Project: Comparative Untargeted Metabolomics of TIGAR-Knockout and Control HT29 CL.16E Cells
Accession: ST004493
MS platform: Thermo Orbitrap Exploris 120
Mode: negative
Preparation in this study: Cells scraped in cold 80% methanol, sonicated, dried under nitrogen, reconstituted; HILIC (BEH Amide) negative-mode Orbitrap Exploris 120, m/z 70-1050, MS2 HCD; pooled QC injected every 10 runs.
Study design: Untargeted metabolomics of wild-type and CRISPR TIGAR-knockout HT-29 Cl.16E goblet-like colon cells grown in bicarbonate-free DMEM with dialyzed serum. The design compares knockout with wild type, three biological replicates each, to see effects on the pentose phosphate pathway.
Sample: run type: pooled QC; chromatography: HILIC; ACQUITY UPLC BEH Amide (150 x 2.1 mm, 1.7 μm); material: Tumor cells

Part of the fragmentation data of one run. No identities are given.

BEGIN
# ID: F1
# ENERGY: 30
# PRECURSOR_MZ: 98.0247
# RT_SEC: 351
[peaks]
(78.959, 100)
END

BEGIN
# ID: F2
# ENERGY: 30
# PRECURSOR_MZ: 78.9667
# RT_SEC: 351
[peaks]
(77.970, 1)
(78.959, 100)
(79.018, 1)
END

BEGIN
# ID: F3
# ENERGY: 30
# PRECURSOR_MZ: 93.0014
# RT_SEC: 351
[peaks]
(65.014, 97)
(65.999, 14)
(66.010, 78)
(73.012, 17)
(74.991, 100)
(76.979, 12)
END

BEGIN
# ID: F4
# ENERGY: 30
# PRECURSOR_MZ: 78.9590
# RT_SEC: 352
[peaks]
(77.970, 1)
(78.959, 100)
(79.018, 1)
END

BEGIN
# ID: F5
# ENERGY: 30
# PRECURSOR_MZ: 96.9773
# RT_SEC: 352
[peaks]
(77.970, 2)
(78.959, 100)
END

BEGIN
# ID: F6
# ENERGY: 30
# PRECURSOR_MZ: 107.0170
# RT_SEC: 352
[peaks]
(59.997, 11)
(65.014, 10)
(66.010, 25)
(89.007, 52)
(107.017, 100)
END

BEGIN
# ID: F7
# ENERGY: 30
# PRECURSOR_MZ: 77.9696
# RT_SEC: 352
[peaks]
(44.304, 26)
(46.560, 24)
(49.974, 20)
(53.175, 23)
(67.842, 32)
(77.970, 100)
END

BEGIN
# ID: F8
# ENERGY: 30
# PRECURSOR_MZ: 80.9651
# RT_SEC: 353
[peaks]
(40.019, 5)
(57.936, 3)
(80.965, 100)
END

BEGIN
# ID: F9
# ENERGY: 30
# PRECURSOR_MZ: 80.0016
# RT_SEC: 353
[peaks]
(78.959, 100)
(79.018, 1)
(80.001, 4)
END

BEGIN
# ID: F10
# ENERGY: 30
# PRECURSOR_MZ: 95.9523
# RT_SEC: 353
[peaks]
(76.970, 100)
(77.970, 7)
(78.959, 56)
END

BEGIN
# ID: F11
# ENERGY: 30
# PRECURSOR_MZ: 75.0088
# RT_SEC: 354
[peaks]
(57.993, 14)
(75.009, 100)
END

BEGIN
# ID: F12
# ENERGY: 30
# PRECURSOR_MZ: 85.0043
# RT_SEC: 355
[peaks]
(41.999, 16)
(85.004, 100)
END

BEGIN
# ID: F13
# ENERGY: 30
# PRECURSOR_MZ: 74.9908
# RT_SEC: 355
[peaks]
(57.993, 50)
(58.006, 37)
(60.864, 26)
(66.028, 23)
(74.994, 100)
END

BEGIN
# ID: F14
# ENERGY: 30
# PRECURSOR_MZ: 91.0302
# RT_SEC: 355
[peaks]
(50.003, 21)
(59.014, 8)
(74.991, 100)
(91.030, 93)
END

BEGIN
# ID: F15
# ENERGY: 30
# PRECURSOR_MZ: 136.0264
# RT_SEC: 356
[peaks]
(66.010, 10)
(76.970, 2)
(78.959, 19)
(93.021, 6)
(94.981, 10)
(108.032, 4)
(109.942, 100)
(136.027, 7)
END

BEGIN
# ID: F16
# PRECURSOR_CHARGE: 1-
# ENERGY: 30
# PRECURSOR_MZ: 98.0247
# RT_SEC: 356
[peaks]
(78.959, 100)
(98.025, 3)
END

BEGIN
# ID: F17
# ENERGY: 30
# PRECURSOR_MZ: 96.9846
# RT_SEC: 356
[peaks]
(77.969, 3)
(78.959, 100)
END

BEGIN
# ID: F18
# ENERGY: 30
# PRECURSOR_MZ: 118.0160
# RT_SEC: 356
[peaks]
(60.975, 5)
(66.010, 2)
(73.030, 3)
(74.025, 6)
(76.970, 100)
(78.959, 21)
(90.010, 3)
(94.981, 15)
(101.006, 16)
(118.016, 8)
END

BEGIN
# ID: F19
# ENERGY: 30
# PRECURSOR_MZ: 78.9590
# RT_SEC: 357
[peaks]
(77.970, 2)
(78.959, 100)
(79.018, 1)
(79.030, 1)
END

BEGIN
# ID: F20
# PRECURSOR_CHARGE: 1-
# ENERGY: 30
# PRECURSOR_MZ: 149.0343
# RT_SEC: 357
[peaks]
(41.999, 19)
(55.041, 19)
(59.915, 23)
(62.912, 16)
(78.959, 100)
END

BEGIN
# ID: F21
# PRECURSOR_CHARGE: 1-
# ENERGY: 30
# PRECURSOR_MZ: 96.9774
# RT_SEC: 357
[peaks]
(77.970, 4)
(78.959, 100)
END

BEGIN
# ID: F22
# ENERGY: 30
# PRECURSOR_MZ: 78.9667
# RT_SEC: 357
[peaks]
(77.970, 2)
(78.959, 100)
(79.018, 1)
(79.030, 1)
END

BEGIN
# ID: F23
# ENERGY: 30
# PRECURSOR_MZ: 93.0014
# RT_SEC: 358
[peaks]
(53.999, 11)
(65.015, 86)
(66.010, 94)
(73.012, 13)
(74.991, 100)
(75.991, 18)
END

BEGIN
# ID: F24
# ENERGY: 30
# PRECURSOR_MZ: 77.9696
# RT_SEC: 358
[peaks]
(57.688, 12)
(59.696, 16)
(77.970, 100)
END

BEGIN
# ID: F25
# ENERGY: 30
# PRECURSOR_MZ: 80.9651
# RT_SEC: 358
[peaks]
(54.934, 4)
(80.965, 100)
END

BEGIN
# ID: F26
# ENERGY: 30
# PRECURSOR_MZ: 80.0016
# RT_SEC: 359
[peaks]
(40.019, 13)
(80.002, 100)
END

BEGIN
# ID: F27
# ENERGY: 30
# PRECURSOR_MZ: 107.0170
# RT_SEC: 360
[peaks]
(59.997, 11)
(65.999, 9)
(66.010, 18)
(89.006, 50)
(107.017, 100)
END

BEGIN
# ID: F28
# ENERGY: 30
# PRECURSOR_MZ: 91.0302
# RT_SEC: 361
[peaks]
(50.004, 30)
(59.014, 8)
(60.049, 6)
(74.991, 100)
(91.030, 69)
END

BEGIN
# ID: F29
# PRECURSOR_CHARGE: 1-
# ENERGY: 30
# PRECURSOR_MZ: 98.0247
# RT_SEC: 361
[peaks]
(78.959, 100)
(98.025, 4)
END

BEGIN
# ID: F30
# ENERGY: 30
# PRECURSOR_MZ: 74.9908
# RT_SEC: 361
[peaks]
(42.107, 21)
(57.994, 58)
(74.995, 100)
END

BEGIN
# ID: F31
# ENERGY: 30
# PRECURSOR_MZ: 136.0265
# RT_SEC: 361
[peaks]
(41.998, 4)
(65.015, 2)
(66.010, 17)
(76.970, 6)
(78.959, 41)
(93.021, 17)
(94.981, 18)
(108.031, 9)
(109.017, 3)
(109.942, 100)
(136.027, 16)
END

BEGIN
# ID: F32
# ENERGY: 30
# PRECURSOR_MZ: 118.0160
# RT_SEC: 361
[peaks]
(60.975, 5)
(73.029, 3)
(74.025, 6)
(76.970, 100)
(78.959, 17)
(90.010, 3)
(94.980, 15)
(101.006, 16)
(118.016, 10)
END

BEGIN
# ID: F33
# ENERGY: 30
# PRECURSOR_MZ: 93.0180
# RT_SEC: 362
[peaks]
(65.015, 7)
(65.998, 2)
(66.010, 11)
(74.991, 11)
(93.021, 100)
END

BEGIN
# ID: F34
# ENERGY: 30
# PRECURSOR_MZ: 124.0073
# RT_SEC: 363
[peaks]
(41.999, 69)
(78.959, 100)
(79.958, 38)
(124.007, 47)
END

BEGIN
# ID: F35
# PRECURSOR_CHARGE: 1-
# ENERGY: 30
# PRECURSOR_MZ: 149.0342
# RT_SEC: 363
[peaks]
(41.999, 68)
(78.959, 100)
(106.465, 36)
(106.592, 33)
(135.654, 35)
(140.588, 33)
END

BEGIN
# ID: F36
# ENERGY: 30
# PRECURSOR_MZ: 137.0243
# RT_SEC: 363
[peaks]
(66.010, 10)
(76.970, 8)
(78.959, 100)
(93.020, 8)
(93.034, 8)
(94.981, 65)
(109.016, 4)
(109.028, 3)
(109.942, 76)
(110.945, 6)
(111.937, 68)
(137.026, 10)
END

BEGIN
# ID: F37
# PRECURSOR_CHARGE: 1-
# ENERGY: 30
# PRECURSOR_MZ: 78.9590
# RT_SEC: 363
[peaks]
(77.970, 2)
(78.959, 100)
(79.017, 1)
(79.030, 1)
END

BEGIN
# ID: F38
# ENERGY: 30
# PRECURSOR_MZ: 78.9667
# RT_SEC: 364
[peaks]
(77.970, 2)
(78.959, 100)
(79.018, 1)
(79.030, 1)
END

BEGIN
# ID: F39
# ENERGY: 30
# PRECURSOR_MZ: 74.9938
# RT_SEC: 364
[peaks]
(42.188, 3)
(57.994, 5)
(74.994, 100)
END

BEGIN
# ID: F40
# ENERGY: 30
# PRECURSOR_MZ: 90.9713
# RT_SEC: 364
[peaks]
(50.001, 4)
(50.004, 22)
(51.996, 4)
(74.991, 100)
(90.971, 79)
END

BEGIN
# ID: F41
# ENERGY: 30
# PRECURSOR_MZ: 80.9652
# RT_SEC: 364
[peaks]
(79.958, 4)
(80.002, 55)
(80.965, 100)
(81.046, 12)
END

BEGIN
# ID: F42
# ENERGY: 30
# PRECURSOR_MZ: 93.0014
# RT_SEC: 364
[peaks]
(65.014, 97)
(65.999, 15)
(66.010, 100)
(74.991, 81)
(75.990, 15)
END

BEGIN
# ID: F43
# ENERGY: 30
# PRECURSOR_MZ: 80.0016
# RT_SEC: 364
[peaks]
(78.959, 100)
(79.018, 1)
(80.002, 4)
END

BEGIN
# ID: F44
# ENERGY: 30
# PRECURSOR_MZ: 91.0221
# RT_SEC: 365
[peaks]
(50.004, 16)
(59.014, 9)
(74.991, 100)
(91.022, 100)
END

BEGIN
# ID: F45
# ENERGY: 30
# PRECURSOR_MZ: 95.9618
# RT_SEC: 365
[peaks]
(76.970, 100)
(77.970, 7)
(78.959, 82)
(95.962, 6)
END

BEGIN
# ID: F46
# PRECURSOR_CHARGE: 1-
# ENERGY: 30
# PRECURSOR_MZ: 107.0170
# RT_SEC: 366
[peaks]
(66.010, 27)
(89.007, 34)
(107.017, 100)
END

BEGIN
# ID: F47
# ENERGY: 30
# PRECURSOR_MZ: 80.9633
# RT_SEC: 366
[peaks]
(80.001, 32)
(80.917, 4)
(80.965, 100)
(81.046, 10)
END

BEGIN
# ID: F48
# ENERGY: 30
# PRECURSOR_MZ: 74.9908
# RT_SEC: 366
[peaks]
(40.235, 6)
(41.998, 8)
(57.993, 15)
(59.967, 9)
(65.507, 6)
(74.994, 100)
END

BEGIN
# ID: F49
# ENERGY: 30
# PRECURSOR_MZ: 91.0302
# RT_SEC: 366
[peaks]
(50.004, 18)
(59.014, 6)
(74.991, 100)
(80.055, 4)
(91.030, 71)
END

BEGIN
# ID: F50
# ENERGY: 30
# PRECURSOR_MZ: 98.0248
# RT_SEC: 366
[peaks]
(78.959, 100)
END

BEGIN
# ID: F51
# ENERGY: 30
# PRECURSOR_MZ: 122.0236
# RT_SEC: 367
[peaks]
(41.999, 3)
(78.959, 100)
END
